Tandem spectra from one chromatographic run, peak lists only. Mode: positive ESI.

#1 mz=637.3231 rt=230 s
343.1663(40)
344.1733(100)
345.1768(23)
469.2565(19)
470.2659(7)
510.2239(8)
512.2381(12)
513.2420(6)
633.8400(20)
634.3434(25)
634.8385(6)
637.3221(39)

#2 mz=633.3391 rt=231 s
89.0599(4)
101.0587(1)
133.0852(2)
141.0556(1)
155.0699(1)
173.0801(1)
177.1139(1)
180.1020(2)
181.1084(1)
195.1238(1)
199.0956(1)
217.1049(1)
229.1155(1)
261.1300(1)
287.1462(1)
305.1553(2)
331.1740(1)
343.1625(1)
344.1742(3)
349.1823(1)
393.2106(3)
437.2351(2)
438.2416(1)
481.2668(2)
482.2668(1)
510.2270(1)
511.2022(1)
525.2897(1)
608.3134(1)
630.3288(10)
630.8315(7)
631.3337(4)
633.3378(100)

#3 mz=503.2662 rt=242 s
87.0406(10)
89.0612(18)
111.0434(14)
126.0896(25)
133.0871(12)
144.0769(13)
155.0691(17)
156.0114(19)
168.1016(23)
180.1039(65)
210.1201(13)
233.0707(10)
270.0439(10)
305.1488(27)
321.1217(13)
335.2167(12)
343.1411(17)
345.1506(18)
349.1908(13)
361.1401(23)
375.1517(10)
375.1933(11)
381.1691(16)
393.2202(10)
411.1899(11)
437.2390(22)
481.2605(32)
501.2643(45)
501.5931(27)
503.2655(100)

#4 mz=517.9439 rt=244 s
89.0596(8)
111.0469(8)
126.0904(10)
133.0854(17)
155.0701(19)
166.0575(9)
177.1142(7)
180.1018(40)
195.1196(9)
213.1251(10)
215.0530(8)
217.1036(12)
261.1336(10)
305.1553(19)
315.1692(46)
345.1458(23)
349.1812(10)
357.1808(17)
393.2108(21)
398.3416(9)
437.2358(23)
438.2429(8)
460.2210(74)
461.2161(8)
463.2523(7)
481.2588(9)
515.1718(9)
515.2877(11)
515.9310(42)
516.2762(18)
517.9380(100)

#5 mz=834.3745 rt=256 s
180.1019(100)
181.1057(10)
305.1857(11)
530.1960(17)
531.1995(5)

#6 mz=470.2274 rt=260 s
134.0619(6)
166.0887(6)
168.1048(5)
180.1012(15)
270.1261(5)
284.1317(8)
285.1244(6)
287.1416(16)
329.1512(5)
345.1041(7)
345.1446(100)
346.1483(43)
347.1612(23)
412.2253(10)
467.2989(5)

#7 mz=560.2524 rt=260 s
69.0334(5)
113.0595(13)
126.0914(4)
156.0121(18)
180.1025(100)
181.1058(7)
199.0544(5)
217.1468(5)
257.0935(6)
408.1956(29)

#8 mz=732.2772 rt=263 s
120.0780(1)
141.0565(1)
155.0719(1)
180.1029(3)
315.1646(1)
430.2387(1)
431.2358(1)
462.1617(1)
505.2747(1)
570.2410(1)
576.2368(2)
577.2274(1)
578.2427(1)
595.3571(1)
602.2137(1)
603.2226(1)
612.2378(15)
613.2367(5)
614.2363(2)
729.2831(1)
729.4153(1)
730.2952(1)
730.3891(1)
732.2769(100)

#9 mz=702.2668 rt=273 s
129.1023(1)
140.0695(2)
180.1012(2)
200.0802(1)
207.1159(1)
210.1128(1)
249.1280(2)
250.1286(1)
250.1538(1)
303.1704(1)
315.1703(1)
325.1584(1)
335.1972(1)
341.1836(5)
342.1849(1)
390.1872(1)
415.1819(1)
456.2013(1)
528.2207(1)
546.2311(2)
547.2292(1)
572.2086(1)
573.2021(1)
586.2150(2)
612.2349(5)
613.2359(1)
614.2379(1)
617.3240(1)
643.3481(1)
699.3427(1)
702.2655(100)

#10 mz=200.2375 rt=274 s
116.1434(15)
200.2372(100)

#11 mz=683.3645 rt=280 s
126.0925(4)
176.1076(5)
180.1022(5)
192.1053(5)
194.1183(32)
195.1201(4)
204.1025(11)
220.0979(11)
266.1021(100)
267.1064(10)
293.1846(6)
303.1704(18)
304.1729(5)
319.2008(20)
345.1831(4)
391.1864(19)
392.1941(6)
470.2693(5)

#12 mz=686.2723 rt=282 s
69.0338(1)
126.0909(1)
173.0741(1)
180.1015(1)
194.1187(1)
199.0543(1)
204.1040(1)
220.0998(1)
250.1592(1)
266.1022(5)
267.1063(1)
303.1727(1)
304.1744(1)
319.2017(1)
387.1924(2)
391.1830(1)
440.2013(1)
466.1816(1)
486.2572(1)
530.2291(3)
531.2401(1)
556.2119(1)
557.2175(1)
596.2410(9)
597.2456(2)
598.2446(1)
683.2634(1)
683.7678(1)
684.2631(1)
686.2722(100)

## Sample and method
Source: Homo sapiens
Mass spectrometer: maXis
Study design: Fecal samples from people with HIV who use opioids and methamphetamine were profiled by untargeted metabolomics. Each sample was run with and without a buffer, alongside blanks and standard mixes. The design mainly compares the two preparations.
Preparation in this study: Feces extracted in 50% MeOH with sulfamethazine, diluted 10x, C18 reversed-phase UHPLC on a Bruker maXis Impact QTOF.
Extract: 50% methanol
Clinical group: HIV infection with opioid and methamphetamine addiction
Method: C18 RP-UHPLC, Bruker maXis Impact
Treatment: no buffer
Material: feces
Project: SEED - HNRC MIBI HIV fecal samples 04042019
